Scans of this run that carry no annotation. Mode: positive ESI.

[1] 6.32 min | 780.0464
# Ion m/z	Abund
761.5865	2
760.5771	42
759.5712	100
758.5672	65
721.4779	28
597.4882	22
575.5068	7
185.0750	5
184.0734	46
146.9828	3

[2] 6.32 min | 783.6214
# Ion m/z	Abund
781.0594	14
497.3429	2
185.0766	37
184.0738	100
125.0003	7
86.0980	3

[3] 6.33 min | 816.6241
# Ion m/z	Abund
816.6194	15
758.5686	100
184.0737	15

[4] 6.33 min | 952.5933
# Ion m/z	Abund
952.5974	22
758.5682	100
184.0733	10

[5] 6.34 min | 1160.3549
# Ion m/z	Abund
808.5764	3
805.5586	6
804.5483	62
783.5627	4
782.5706	47
781.5519	28
780.6175	5
780.5504	100
770.5490	4
759.6027	7
759.5700	11
758.6266	4
758.5702	81
745.4719	4
721.4583	7
621.4808	4
597.4851	7
184.0716	11

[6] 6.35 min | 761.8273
# Ion m/z	Abund
759.1373	8
187.0807	6
186.0780	41
185.0767	53
184.0738	100
125.0000	4

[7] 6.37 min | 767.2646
# Ion m/z	Abund
759.5717	31
758.5666	100
184.0737	22

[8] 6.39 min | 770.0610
# Ion m/z	Abund
759.5680	8
758.5639	8
753.5560	4
752.5524	6
581.5415	40
580.5378	100
579.5338	16
184.0733	6

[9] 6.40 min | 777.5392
# Ion m/z	Abund
777.5445	100
775.5654	1
772.5226	1
761.4241	2
758.5781	7
758.5469	2
746.5833	2
737.4699	1
737.4327	2
649.9262	1
649.4247	3
575.5012	6
503.3345	2
502.3258	14
502.2632	1
479.3253	1
478.3299	10
184.0738	6

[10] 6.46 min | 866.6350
# Ion m/z	Abund
866.6356	18
808.5838	100
184.0741	11

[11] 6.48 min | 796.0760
# Ion m/z	Abund
796.0731	12
794.0314	2
790.5760	9
786.5881	4
785.5860	75
784.5817	85
779.5610	3
778.5658	3
748.4894	10
747.4859	12
624.5073	9
623.5001	12
601.5156	2
580.5384	23
579.5361	35
184.0737	100
146.9822	2
125.0009	2

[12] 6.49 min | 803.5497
# Ion m/z	Abund
803.5574	100
786.5889	1
785.5905	2
784.5899	5
763.4551	3
690.2736	1
675.4336	2
664.2712	1
662.4296	2
602.5265	1
601.5191	4
528.3436	9
504.3420	4
503.3178	1
502.3307	5
478.3267	7
185.0751	1
184.0733	5

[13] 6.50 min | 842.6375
# Ion m/z	Abund
842.6346	14
784.5818	100
184.0741	13

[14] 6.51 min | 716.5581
# Ion m/z	Abund
716.5534	100
575.5034	59
184.0736	27

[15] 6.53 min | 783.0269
# Ion m/z	Abund
780.5405	5
759.5737	4
758.5647	4
185.0772	6
184.0735	100
125.0003	3

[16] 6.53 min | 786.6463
# Ion m/z	Abund
784.5829	3
784.0677	16
772.5853	3
186.0782	27
185.0767	55
184.0739	100
125.0005	7
86.0979	3

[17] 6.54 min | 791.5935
# Ion m/z	Abund
784.5841	8
782.5640	5
758.5706	5
733.6201	7
650.5236	13
606.5527	100
605.5497	9
185.0773	9
184.0735	65

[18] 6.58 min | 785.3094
# Ion m/z	Abund
783.0696	12
185.0771	32
184.0744	100
125.0010	6
86.0987	3

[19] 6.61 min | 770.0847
# Ion m/z	Abund
770.0788	7
759.5701	4
756.5511	13
755.5881	5
754.5934	13
753.5921	9
735.5602	6
734.5638	11
732.5942	8
731.6044	4
727.4622	14
629.5278	8
581.5339	8
580.5367	7
570.5064	4
186.0780	10
185.0755	19
184.0735	100

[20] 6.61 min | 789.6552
# Ion m/z	Abund
784.5837	6
772.5870	7
731.6040	100
730.4828	30
729.4822	2
606.4967	4
184.0742	28

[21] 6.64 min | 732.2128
# Ion m/z	Abund
730.2659	2
714.5959	3
185.0768	16
184.0741	100
125.0005	3

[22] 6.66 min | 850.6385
# Ion m/z	Abund
850.6361	21
792.5879	100
184.0738	13

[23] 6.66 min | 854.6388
# Ion m/z	Abund
854.6428	29
796.5825	100
184.0739	11

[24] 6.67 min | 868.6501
# Ion m/z	Abund
868.6513	20
810.5997	100
184.0739	11

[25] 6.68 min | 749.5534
# Ion m/z	Abund
742.5776	3
734.5537	2
731.5261	4
608.5129	41
607.5159	4
509.2865	8
508.2888	5
386.2768	100
385.2737	74
365.2643	31
364.2604	42
280.2709	3
279.2718	3
267.2868	3
266.2859	4
184.0741	6

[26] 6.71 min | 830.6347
# Ion m/z	Abund
772.5833	100
771.4814	2
647.5101	3
184.0735	17

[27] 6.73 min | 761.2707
# Ion m/z	Abund
759.1461	13
578.5198	2
497.3419	3
496.3380	3
185.0753	27
184.9626	6
184.8505	5
184.0729	100
166.0625	2
125.0002	10
86.0975	4

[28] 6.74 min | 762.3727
# Ion m/z	Abund
760.1444	11
186.0773	25
185.0759	51
184.0730	100
124.9996	6
86.0974	3

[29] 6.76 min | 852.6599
# Ion m/z	Abund
852.6550	12
794.6039	100
184.0730	13

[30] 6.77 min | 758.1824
# Ion m/z	Abund
740.6116	2
185.0761	7
184.0742	100
125.0008	3

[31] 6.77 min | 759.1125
# Ion m/z	Abund
185.0769	11
184.0743	100
125.0001	2

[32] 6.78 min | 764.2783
# Ion m/z	Abund
761.5845	5
760.5890	7
579.5296	70
187.0813	10
186.0789	43
185.0762	44
184.0733	100
125.0014	3

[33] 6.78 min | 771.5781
# Ion m/z	Abund
762.5901	2
761.5873	11
760.5831	77
723.4963	13
599.5002	8
577.5105	2
185.0770	16
184.0739	100
125.0005	2

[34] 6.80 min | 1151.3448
# Ion m/z	Abund
1151.3527	26
783.5712	13
782.5614	100
761.5869	6
761.5611	3
760.5831	88
723.5121	2
723.4854	4
599.4963	3
184.0753	7

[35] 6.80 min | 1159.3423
# Ion m/z	Abund
1159.3372	100
1155.6096	2
799.5449	1
798.6176	2
798.5258	2
794.6132	1
785.5828	1
784.5792	2
783.5437	1
782.5517	2
779.5574	1
779.5352	1
763.5912	5
762.5922	12
761.5864	18
760.5858	20
185.0775	1
184.0741	3

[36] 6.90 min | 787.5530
# Ion m/z	Abund
785.0801	21
604.5361	3
525.3732	6
524.3694	4
503.3300	2
185.0753	38
184.9628	7
184.8643	2
184.8503	5
184.0728	100
166.0625	2
125.0001	11
86.0976	4

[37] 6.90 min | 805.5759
# Ion m/z	Abund
805.5729	100
787.6028	15
786.6265	2
786.5971	3
765.4752	3
663.4304	5
622.5577	2
604.5255	2
603.5417	3
603.5147	2
507.3702	2
506.3753	4
506.3513	6
504.3384	4
502.3292	12
443.2559	3
185.0740	3
184.0729	9

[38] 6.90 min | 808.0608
# Ion m/z	Abund
788.6085	48
787.6053	100
786.6000	76
749.5066	20
625.5159	15
603.5367	4
185.0752	8
184.0730	54
146.9823	2

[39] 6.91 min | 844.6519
# Ion m/z	Abund
844.6509	17
786.6005	100
184.0735	13

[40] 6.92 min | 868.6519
# Ion m/z	Abund
868.6476	19
810.5993	100
184.0730	11

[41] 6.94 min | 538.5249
# Ion m/z	Abund
538.5226	15
520.5070	100
502.4976	10
490.5058	2
282.2827	8
281.0522	2
264.2692	64
256.2639	2
252.2688	6
236.2370	12

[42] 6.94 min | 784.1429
# Ion m/z	Abund
782.5604	2
782.0566	3
185.0782	4
184.0737	100

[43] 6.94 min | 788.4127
# Ion m/z	Abund
786.0786	12
525.3752	2
186.0780	24
185.0766	50
184.0740	100
125.0007	6
86.0981	3

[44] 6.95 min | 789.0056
# Ion m/z	Abund
786.0720	5
186.0786	15
185.0770	36
184.0742	100
125.0003	5
86.0980	2

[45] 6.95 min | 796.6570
# Ion m/z	Abund
789.6051	30
788.6042	75
787.6023	80
786.5988	36
607.5629	26
185.0763	6
184.0739	100

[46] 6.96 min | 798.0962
# Ion m/z	Abund
798.0883	13
788.6038	5
787.5994	98
786.5959	100
750.5137	14
749.5082	20
626.5211	9
625.5123	14
604.5327	2
603.5325	3
502.3317	2
185.0766	4
184.0735	48
146.9813	2

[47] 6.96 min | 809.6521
# Ion m/z	Abund
807.0441	4
791.6399	4
786.5972	9
750.5098	31
749.5062	4
626.5172	22
625.5168	5
604.5384	6
184.0739	100
146.9817	3
125.0003	2

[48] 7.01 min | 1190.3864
# Ion m/z	Abund
1190.3721	37
809.5823	14
808.5800	100
788.6038	3
787.5988	15
786.5974	90
774.5997	7
749.5030	5
184.0732	7

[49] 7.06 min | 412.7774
# Ion m/z	Abund
412.7785	29
337.2056	9
323.2262	8
321.2111	2
320.1987	3
319.1949	100
311.0145	3
293.0045	20
250.9931	2
232.9835	18
163.0156	3
125.0001	2
86.0973	3

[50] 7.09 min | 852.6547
# Ion m/z	Abund
794.6014	100
793.4987	4
184.0731	11

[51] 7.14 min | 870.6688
# Ion m/z	Abund
870.6668	14
812.6125	100
184.0742	11

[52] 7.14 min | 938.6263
# Ion m/z	Abund
812.6227	14
746.6002	2
744.5861	100
184.0741	13

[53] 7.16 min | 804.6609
# Ion m/z	Abund
804.6534	16
746.6044	100
184.0741	14

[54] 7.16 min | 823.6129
# Ion m/z	Abund
820.9985	2
813.6207	10
812.6158	100
775.5233	14
651.5264	11
185.0767	10
184.0739	86

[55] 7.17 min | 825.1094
# Ion m/z	Abund
825.1031	24
820.6099	4
816.5988	4
815.6316	11
815.6037	4
814.6194	38
813.6159	50
812.6125	30
777.5428	5
776.5473	3
776.5104	6
766.4883	4
653.5316	4
652.5507	4
652.5206	3
629.5742	4
185.0760	12
184.0733	100

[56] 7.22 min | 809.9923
# Ion m/z	Abund
807.6457	8
807.6077	4
785.6443	7
784.5714	5
775.5343	3
760.6236	2
759.6330	2
750.5588	25
750.5085	9
749.5841	3
626.5671	15
626.5085	4
625.5549	3
616.1821	4
604.5270	2
185.0759	4
184.0720	100
124.9999	3

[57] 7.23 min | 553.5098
# Ion m/z	Abund
535.5275	100
517.5175	21
505.5153	6
283.2832	12
282.2793	11
265.2727	71
264.2693	67
253.2716	7
252.2687	7

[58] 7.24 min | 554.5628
# Ion m/z	Abund
536.5294	100
534.5226	3
518.5216	10
506.5175	3
284.2875	3
283.2822	5
282.2808	4
266.2749	21
265.2717	44
264.2685	25
253.2725	4
252.2677	3

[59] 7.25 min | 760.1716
# Ion m/z	Abund
758.1937	2
742.6293	3
185.0767	10
184.0738	100
125.0004	3

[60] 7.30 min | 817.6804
# Ion m/z	Abund
817.6710	60
759.6312	100
184.0733	26

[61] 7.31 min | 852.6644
# Ion m/z	Abund
794.6041	100
792.5114	13
759.5705	2
753.5519	3
184.0730	16

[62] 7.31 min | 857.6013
# Ion m/z	Abund
857.6074	49
799.6296	100
798.6174	18
758.5986	2
758.5729	2
185.0766	3
184.0725	12

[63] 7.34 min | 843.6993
# Ion m/z	Abund
843.6988	13
785.6517	100
184.0740	19

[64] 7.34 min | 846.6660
# Ion m/z	Abund
846.6580	20
788.6127	100
184.0742	12

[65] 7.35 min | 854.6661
# Ion m/z	Abund
854.6760	12
796.6204	100
184.0733	11

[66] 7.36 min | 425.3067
# Ion m/z	Abund
425.3127	100
416.3062	19
410.3042	2
402.3062	1
343.1926	4
284.1971	2
264.2678	5
262.2509	8
240.0390	4
222.0228	7
184.0791	1
162.9488	17
136.9335	2
118.9231	2
104.1056	2
86.0948	1
67.0553	1
55.0604	1

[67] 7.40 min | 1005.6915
# Ion m/z	Abund
1005.6930	21
811.6659	100
811.5909	6
184.0732	13

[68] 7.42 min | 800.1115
# Ion m/z	Abund
800.1048	11
789.6173	39
788.6151	43
757.5187	4
752.5236	6
751.5139	5
628.5324	2
627.5348	5
605.5457	2
185.0754	7
184.0729	100
125.0003	2

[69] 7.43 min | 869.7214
# Ion m/z	Abund
869.7136	17
811.6654	100
811.5833	3
184.0734	18

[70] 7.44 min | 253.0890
# Ion m/z	Abund
253.0903	10
195.0367	100
152.9899	3
134.9785	6
116.9686	72
114.9538	2
88.9382	3
59.0633	41

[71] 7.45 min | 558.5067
# Ion m/z	Abund
558.5137	20
541.4821	3
523.4677	100
341.3026	4
313.2745	32
285.2424	30
257.2040	3

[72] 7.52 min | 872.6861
# Ion m/z	Abund
814.6293	100
184.0738	12

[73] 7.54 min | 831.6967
# Ion m/z	Abund
831.6927	100
773.6511	78
184.0738	35

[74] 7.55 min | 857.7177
# Ion m/z	Abund
799.6575	100
798.6342	3
797.6414	3
184.0737	15

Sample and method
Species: Homo sapiens
Study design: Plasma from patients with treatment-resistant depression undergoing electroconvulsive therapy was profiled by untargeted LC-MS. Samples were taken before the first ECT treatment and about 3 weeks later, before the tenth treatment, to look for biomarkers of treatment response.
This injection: treatment: electroconvulsive therapy; clinical group: treatment-resistant depression; time: baseline before first ECT; method: QTOF positive mode; material: blood plasma
Dataset: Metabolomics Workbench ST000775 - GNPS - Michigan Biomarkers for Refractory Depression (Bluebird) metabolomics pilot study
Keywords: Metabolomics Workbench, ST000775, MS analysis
